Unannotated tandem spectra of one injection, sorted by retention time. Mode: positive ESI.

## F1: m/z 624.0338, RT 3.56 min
strong (>30%): 622.0284
medium (5-30%): 477.9875 540.0049
weak (<5%): 393.9683 413.9751 415.9696 455.9868 475.9934 558.0162 624.0325

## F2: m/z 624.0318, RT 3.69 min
strong (>30%): 622.0293
medium (5-30%): 540.0053
weak (<5%): 331.9518 393.9706 413.9749 455.9868 475.9907 477.9881 558.0151 624.0332

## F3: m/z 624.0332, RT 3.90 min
strong (>30%): 622.0289
medium (5-30%): 477.9886 540.0046 558.0153
weak (<5%): 351.9567 393.9694 413.9751 415.9716 455.9877 475.9926 624.0323

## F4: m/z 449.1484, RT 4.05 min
strong (>30%): 337.0222 338.0280 393.0840
medium (5-30%): 98.9837 130.0817 147.1144 151.0155 163.0123 175.0126 221.0432 228.9895 243.9351 254.9777 281.0750 313.1233 330.7769 331.1368 339.0232 341.3003 389.1720 394.0868 449.1506

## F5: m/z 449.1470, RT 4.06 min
strong (>30%): 337.0229 393.0844
medium (5-30%): 147.1156 151.0153 163.0150 175.0151 239.0501 254.9785 307.0149 338.0263 394.0874 395.0961
weak (<5%): 91.0526 132.9986 141.0670 142.0695 159.0791 169.0734 187.0146 227.0447 260.9927 447.2894

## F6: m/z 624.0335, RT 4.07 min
strong (>30%): 622.0292
medium (5-30%): 477.9886 540.0051 558.0157
weak (<5%): 331.9520 393.9699 413.9761 415.9698 455.9857 475.9924 541.0086 624.0341

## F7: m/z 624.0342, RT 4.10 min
strong (>30%): 622.0292
medium (5-30%): 477.9870 540.0048
weak (<5%): 393.9690 413.9759 455.9853 475.9914 541.0041 558.0154 624.0314

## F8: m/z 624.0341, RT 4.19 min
strong (>30%): 622.0286
medium (5-30%): 540.0049
weak (<5%): 393.9689 413.9751 415.9719 455.9848 475.9914 477.9884 541.0060 558.0150 624.0323

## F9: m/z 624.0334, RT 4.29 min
strong (>30%): 622.0284
medium (5-30%): 475.9911 477.9879 540.0048
weak (<5%): 289.9413 393.9697 413.9740 455.9875 558.0151 624.0303

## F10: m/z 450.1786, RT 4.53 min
strong (>30%): 133.0629
medium (5-30%): 98.9752 119.0818 129.0553 130.9971 155.1025 175.9905 177.0892 191.0198 203.0210 207.0244 221.0349 225.0360 226.0393 235.0635 291.0317 294.9152 318.0744 332.2175 341.2289 378.2150 389.1992

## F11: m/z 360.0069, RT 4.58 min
strong (>30%): 358.2254
medium (5-30%): 342.1935 343.1980
weak (<5%): 105.0730 117.9975 120.0774 133.0688 136.9397 148.1055 167.0385 185.0032 210.0852 222.1189 237.1345 240.1808 244.2676 256.8654 261.1088 271.9753 274.0380 357.1954 358.3623

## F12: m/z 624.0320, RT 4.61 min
strong (>30%): 622.0289
medium (5-30%): 477.9882 540.0047
weak (<5%): 331.9536 393.9699 455.9861 475.9921 541.0059 558.0176 624.0322

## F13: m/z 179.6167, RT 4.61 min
strong (>30%): 112.0638 135.0574 142.0641 143.0708 149.0723 150.0785 156.0824 164.0912 172.1011
medium (5-30%): 98.9719 104.0465 111.0569 115.0493 128.0526 134.0554 138.0866 144.0763 151.0764 152.0591 157.0909 165.0431 168.0780

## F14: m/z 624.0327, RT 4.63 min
strong (>30%): 622.0283
medium (5-30%): 477.9877 540.0044
weak (<5%): 289.9413 331.9498 393.9694 413.9766 415.9699 455.9853 475.9924 558.0175 624.0327

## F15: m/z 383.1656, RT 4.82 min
strong (>30%): 175.0147 331.1314
medium (5-30%): 56.8965 121.0642 133.0621 135.1129 172.1224 173.1018 174.1442 179.1028 180.0591 181.0180 187.0583 201.1329 227.0458 231.0772 275.0651 296.1935 309.1754 313.2034 331.9931 373.9594

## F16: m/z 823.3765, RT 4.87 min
strong (>30%): 437.1926 438.1925
medium (5-30%): 121.0968 209.0780 231.1637 237.0855 260.9435 288.0566 377.8944 408.3108 409.1742 419.0001 437.7183 439.1967 441.2438 465.1768 511.1074 523.1176 538.9205 588.5020 595.1125 621.4775

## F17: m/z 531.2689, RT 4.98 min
strong (>30%): 118.0835 119.0837
medium (5-30%): 103.0525 107.0847 120.0860 129.0513 132.9737 133.0987 135.0797 157.1006 213.1139 233.0789 263.1267 298.9273 307.0619 319.1293 344.9173 349.0161 396.7937 468.2134 486.2162 493.0515

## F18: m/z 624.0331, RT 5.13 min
strong (>30%): 622.0286
medium (5-30%): 477.9884 540.0043
weak (<5%): 331.9539 351.9604 393.9690 413.9749 415.9695 455.9861 475.9934 558.0152 624.0311

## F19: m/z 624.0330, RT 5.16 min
strong (>30%): 622.0291
medium (5-30%): 477.9876 540.0038 558.0140
weak (<5%): 393.9684 413.9762 415.9723 455.9870 475.9931 541.0055 624.0360

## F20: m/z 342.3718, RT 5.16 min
strong (>30%): 342.3716
medium (5-30%): 107.0814 121.1077 123.0845 130.0750 137.0583 153.1259 162.0535 163.1054 167.9723 169.0845 181.0285 186.2168 192.0060 202.2175 211.0746 241.0286 249.0599 256.8749 271.1530 273.0746 313.2008

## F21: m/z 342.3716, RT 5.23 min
strong (>30%): 342.3711
medium (5-30%): 109.1047 122.1095 130.1022 140.9959 150.0934 153.1259 164.9716 173.0311 175.1292 179.1080 189.0209 190.9086 197.9094 202.2146 212.1069 220.8809 225.9855 243.1659 260.0708 277.2159 313.2114

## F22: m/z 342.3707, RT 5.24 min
strong (>30%): 342.3706
medium (5-30%): 60.9052 85.8816 136.9281 138.9616 139.0084 140.0063 172.1353 184.2091 184.9842 186.2205 190.1649 193.1895 202.2256 204.1009 209.9613 211.1583 247.0654 273.1830 295.1884 297.1691 340.3096

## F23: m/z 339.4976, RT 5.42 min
strong (>30%): 105.8815 133.0639 143.0808 168.9219 181.0795 186.2228 187.1454 189.0811 200.1994 201.2015 211.1007 212.8923 217.0659 223.1082 230.8314 242.9460 247.1260 275.1086 303.2240 314.2080 319.1888 319.3308

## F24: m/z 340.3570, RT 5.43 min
strong (>30%): 340.3560
medium (5-30%): 135.1267 137.0328 139.0086 141.0668 167.0362 184.1714 184.9492 186.2238 195.0313 196.8706 199.1896 200.2002 201.2034 202.0417 203.9534 211.1007 223.0934 247.1093 282.8845 295.1906 323.1573

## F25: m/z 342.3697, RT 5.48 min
strong (>30%): 342.3713
medium (5-30%): 98.0565 117.0344 119.8336 120.0426 128.9869 143.0024 153.0941 175.9063 186.2189 198.1799 200.1987 201.1555 210.8236 237.8362 254.1682 269.0984 293.8582 302.0726 325.7462 339.2581 340.3528

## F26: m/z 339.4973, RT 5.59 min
strong (>30%): 121.1034 125.0040 152.9514 153.0229 158.9110 160.0507 182.9917 184.0365 186.2186 187.2269 188.9193 192.9548 200.1502 200.2010 203.1315 207.1109 208.9142 210.2438 252.9618 257.0757 257.8286 281.0586

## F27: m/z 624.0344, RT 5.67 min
strong (>30%): 622.0289
medium (5-30%): 477.9883 540.0038
weak (<5%): 331.9537 393.9699 455.9857 475.9905 558.0156 624.0325

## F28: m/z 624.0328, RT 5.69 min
strong (>30%): 622.0290
medium (5-30%): 477.9886 540.0054
weak (<5%): 331.9531 393.9695 413.9753 415.9735 455.9868 475.9913 541.0079 558.0148 624.0339

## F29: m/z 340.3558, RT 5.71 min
strong (>30%): 340.3571
medium (5-30%): 96.9945 107.0836 110.0725 113.0982 118.0883 122.0547 123.9661 133.0689 134.9628 136.9375 158.9988 186.0457 186.2220 200.1960 210.8496 218.9708 247.0719 262.8675 283.8249 311.1641 338.1097

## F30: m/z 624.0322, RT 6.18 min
strong (>30%): 622.0294
medium (5-30%): 477.9884 540.0055
weak (<5%): 331.9533 351.9590 393.9688 413.9763 415.9724 455.9873 475.9921 541.0049 558.0151 624.0291

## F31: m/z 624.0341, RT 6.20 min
strong (>30%): 622.0291
medium (5-30%): 393.9711 477.9906 540.0056
weak (<5%): 331.9539 413.9753 415.9716 455.9857 475.9922 541.0081 558.0148

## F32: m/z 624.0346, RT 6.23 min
strong (>30%): 622.0293
medium (5-30%): 477.9879 540.0053
weak (<5%): 331.9522 393.9682 413.9755 415.9714 455.9869 457.9828 475.9927 541.0081 558.0178 624.0333

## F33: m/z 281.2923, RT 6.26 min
strong (>30%): 281.2926
medium (5-30%): 73.0604 96.0922 97.0742 97.1022 99.9712 109.0993 131.0359 133.0651 149.0248 149.1307 167.0335 170.0451 173.0444 174.9007 177.9025 192.9067 197.0967 215.1037 219.0591 238.0936 239.1409

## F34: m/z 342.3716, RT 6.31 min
strong (>30%): 342.3713
medium (5-30%): 100.0786 111.0801 123.1157 124.0747 124.9953 142.9597 173.0157 177.1742 183.9289 184.2030 186.2198 202.2136 202.2426 209.0783 230.0803 243.1849 245.9173 285.1662 285.9254 301.0579 323.2291

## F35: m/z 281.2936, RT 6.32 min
strong (>30%): 281.2930
medium (5-30%): 95.0882 97.0729 111.9702 115.9660 119.0863 133.0644 149.0199 149.1302 152.0531 156.8893 162.1323 168.0886 174.9009 190.8732 192.9136 200.8608 205.0908 209.2048 215.2425 235.1097 247.2471

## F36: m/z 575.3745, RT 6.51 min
strong (>30%): 575.3770
medium (5-30%): 89.0606 117.1225 170.9899 173.0103 177.1026 221.0465 289.9626 292.3029 300.0788 306.2743 307.3536 314.0706 319.1568 382.0133 382.2231 408.7690 445.2448 467.1598 531.2601 536.2476 573.8347

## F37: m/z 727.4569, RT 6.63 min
strong (>30%): 727.4578
medium (5-30%): 158.0552 175.1478 199.0410 217.1631 223.1024 226.0874 240.0085 255.1196 255.1863 279.1159 289.2016 291.1283 297.1729 340.2990 364.1684 366.2083 397.2725 445.3414 512.8348 590.5488 706.4937

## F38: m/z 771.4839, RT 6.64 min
strong (>30%): 771.4863
medium (5-30%): 101.0733 152.9392 154.0326 156.1343 166.0049 166.0587 168.0990 203.1084 225.1289 242.2433 264.2616 282.9515 293.3030 331.2331 340.9043 353.0526 374.1556 439.0838 500.3657 584.1896 589.3563

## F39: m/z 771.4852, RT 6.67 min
strong (>30%): 771.4834
medium (5-30%): 140.0607 165.0944 184.0720 285.1087 325.8466 340.3320 352.2650 368.3912 487.1941 521.6278 530.5046 558.4767 631.1538
weak (<5%): 135.0968 369.2655 442.1172 475.1292 534.9229 623.3774 626.5130 691.3795

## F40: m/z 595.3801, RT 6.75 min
strong (>30%): 595.3801
medium (5-30%): 509.2729
weak (<5%): 140.1075 173.0940 184.0719 186.0836 190.1240 200.0952 201.0230 234.0804 254.1837 271.0878 290.8061 313.2187 332.2178 335.1263 385.1863 427.1777 464.3884 510.3022 518.3458 521.9682

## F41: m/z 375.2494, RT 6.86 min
strong (>30%): 375.2484
medium (5-30%): 107.0445 107.0857 112.0500 115.9637 141.8303 173.8900 177.0101 177.0443 184.0663 202.9753 235.0547 237.8638 249.0725 257.1065 270.8785 288.8941 289.1353 295.1839 308.0268 313.1937 328.8894

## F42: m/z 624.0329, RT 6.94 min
strong (>30%): 622.0289
medium (5-30%): 477.9884 540.0051
weak (<5%): 331.9515 393.9702 413.9752 415.9716 455.9855 475.9946 541.0046 558.0161 624.0364

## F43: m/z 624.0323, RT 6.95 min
strong (>30%): 622.0288
medium (5-30%): 477.9876 540.0048
weak (<5%): 393.9690 413.9771 415.9699 455.9855 475.9920 541.0085 558.0160 624.0312

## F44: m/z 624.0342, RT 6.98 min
strong (>30%): 622.0289
medium (5-30%): 475.9921 477.9866 540.0055 558.0148
weak (<5%): 331.9517 351.9585 393.9686 413.9766 455.9879 541.0086 624.0316

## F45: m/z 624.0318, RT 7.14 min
strong (>30%): 622.0291
medium (5-30%): 477.9885 540.0056
weak (<5%): 331.9529 393.9700 413.9771 415.9702 455.9862 475.9933 541.0076 558.0161 624.0336

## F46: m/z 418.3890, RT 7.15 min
strong (>30%): 418.3881
medium (5-30%): 112.0711 160.1324 165.9717 175.0112 179.0977 190.9363 195.1037 204.1568 292.3066 298.8201 306.2502 321.2102 326.3074 337.1566 339.2177 344.3126 357.2336 361.1931 377.1765 377.2228 400.4075

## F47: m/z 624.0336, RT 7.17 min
strong (>30%): 622.0287
medium (5-30%): 540.0045
weak (<5%): 351.9597 393.9695 413.9756 415.9717 455.9853 475.9931 477.9896 541.0090 558.0140 624.0329

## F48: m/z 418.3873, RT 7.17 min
strong (>30%): 418.3845
medium (5-30%): 112.0753 119.0884 155.0044 155.0334 155.0693 160.1338 172.9868 175.0163 184.0717 186.1473 204.1409 204.1622 243.0979 245.0607 258.0681 262.9642 313.7713 321.2055 339.2122 340.2220 388.1729

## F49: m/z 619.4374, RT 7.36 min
strong (>30%): 477.9888 540.0053 558.0130
medium (5-30%): 184.0728 248.9132 269.9346 289.9399 290.9263 329.9565 331.9514 351.9584 352.9448 393.9674 395.9667 413.9748 415.9725 455.9870 457.9824 475.9923 541.0065 602.0223 619.4385

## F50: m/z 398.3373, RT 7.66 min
strong (>30%): 114.1174 115.9674 117.9589 131.9741 133.9727 140.9993 159.0365 159.9690 171.9453 183.0161 194.1525 203.0065 229.9271 231.9746 233.8951 253.1423 257.8129 279.0895 313.9420 346.8762 359.2218 363.2890

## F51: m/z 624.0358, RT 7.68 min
strong (>30%): 622.0292
medium (5-30%): 477.9884 540.0050
weak (<5%): 331.9516 393.9696 415.9722 455.9844 475.9917 558.0158 624.0340

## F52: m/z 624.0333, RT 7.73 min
strong (>30%): 622.0289
medium (5-30%): 477.9866 540.0045 558.0135
weak (<5%): 393.9702 413.9762 415.9702 455.9860 475.9952 541.0082 624.0328

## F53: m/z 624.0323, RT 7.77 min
strong (>30%): 622.0283
medium (5-30%): 477.9875 540.0049 558.0170
weak (<5%): 351.9575 393.9691 415.9727 455.9879 475.9919 541.0067 624.0305

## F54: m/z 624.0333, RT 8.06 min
strong (>30%): 622.0288
medium (5-30%): 477.9871 540.0052
weak (<5%): 331.9514 393.9691 413.9758 415.9711 455.9849 475.9911 558.0137 624.0319

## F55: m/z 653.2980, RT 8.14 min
strong (>30%): 184.0728 391.0670 579.2297 635.2867 636.2935
medium (5-30%): 151.1451 163.1184 187.0097 239.0495 323.2149 323.9014 349.0106 419.0984 483.5421 517.1919 523.1663 531.2247 532.2089 572.2438 580.2355 607.6609 637.2977

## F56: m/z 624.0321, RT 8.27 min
strong (>30%): 622.0289
medium (5-30%): 477.9902 540.0063 558.0145
weak (<5%): 331.9534 393.9698 415.9710 455.9871 475.9935 541.0079 624.0347

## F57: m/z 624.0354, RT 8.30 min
strong (>30%): 622.0283
medium (5-30%): 477.9892 540.0045 558.0142
weak (<5%): 331.9517 393.9688 413.9760 455.9863 475.9924 541.0058 624.0303

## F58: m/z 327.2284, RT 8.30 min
strong (>30%): 80.9441 115.9681 117.9545 124.0846 140.9853 142.0248 143.0049 174.9928 186.2214 187.2206 199.1113 215.8862 230.8800 232.8550 233.8586 233.8973 245.8830 261.8856 263.1546 281.0623 285.2972 327.2282

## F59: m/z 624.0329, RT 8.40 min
strong (>30%): 622.0287
medium (5-30%): 477.9884 540.0054 558.0188
weak (<5%): 331.9543 351.9602 393.9688 413.9760 455.9869 475.9937 541.0070 624.0316

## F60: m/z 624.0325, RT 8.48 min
strong (>30%): 622.0289
medium (5-30%): 477.9886 540.0050 558.0151
weak (<5%): 331.9534 393.9714 413.9762 415.9688 455.9869 475.9911 624.0316

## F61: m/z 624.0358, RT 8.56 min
strong (>30%): 622.0286
medium (5-30%): 455.9857 475.9917 477.9861 540.0053
weak (<5%): 331.9546 393.9690 413.9772 415.9721 541.0072 558.0172 624.0336

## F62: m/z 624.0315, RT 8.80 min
strong (>30%): 622.0288
medium (5-30%): 477.9886 540.0045 558.0120
weak (<5%): 331.9516 351.9591 393.9695 413.9766 415.9694 455.9847 475.9945 541.0065 624.0305

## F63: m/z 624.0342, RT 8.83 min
strong (>30%): 622.0288
medium (5-30%): 477.9891 540.0050
weak (<5%): 393.9673 413.9735 455.9872 475.9922 558.0175 624.0342

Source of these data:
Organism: Homo sapiens
Acquired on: maXis
Preparation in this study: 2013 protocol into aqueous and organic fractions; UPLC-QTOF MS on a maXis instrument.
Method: organic extract, maXis
Material: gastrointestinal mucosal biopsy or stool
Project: Human dataset
Repository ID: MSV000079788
